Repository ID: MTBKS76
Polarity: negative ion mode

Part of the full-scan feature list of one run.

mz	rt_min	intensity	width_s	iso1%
1214.686	36.83	4.2e3	32	-
833.361	36.83	3.8e3	130	-
1379.516	36.85	1.4e4	11	111
1439.659	36.85	1.3e4	11	58
1198.473	36.85	9.3e3	12	-
1158.534	36.85	9.1e3	11	75
547.108	36.85	5.1e3	14	-
655.265	36.85	4.7e3	9	92
1153.543	36.88	1.5e4	11	57
1136.433	36.88	1.2e4	12	48
1136.645	36.88	1.1e4	9	-
401.522	36.88	8.8e3	11	69
1235.473	36.88	8.2e3	7	-
1136.399	36.88	7.0e3	12	-
1136.728	36.88	7.0e3	12	-
1334.502	36.88	6.8e3	9	70
1261.607	36.88	6.0e3	32	-
1179.568	36.88	5.6e3	6	-
1136.337	36.88	5.5e3	7	189
223.471	36.88	4.3e3	7	-
1288.503	36.88	4.2e3	9	-
1135.664	36.88	3.1e3	55	-
1236.479	36.90	1.5e4	11	44
1188.520	36.90	9.8e3	11	87
1137.676	36.90	9.4e3	9	-
284.143	36.90	8.0e3	9	-
1166.568	36.90	6.8e3	11	-
1200.473	36.90	4.5e3	6	-
1136.791	36.90	4.3e3	7	-
1135.972	36.90	4.2e3	12	-
1136.272	36.90	3.5e3	9	-
1378.510	36.93	1.5e4	14	-
1213.680	36.93	6.1e3	77	-
1004.511	36.98	6.1e3	11	-
592.052	37.04	2.4e3	30	-
484.078	37.04	2.4e3	29	-
1350.513	37.10	9.7e3	11	52
1152.585	37.10	9.1e3	11	61
1411.667	37.10	7.7e3	11	73
1160.528	37.10	5.5e3	11	52
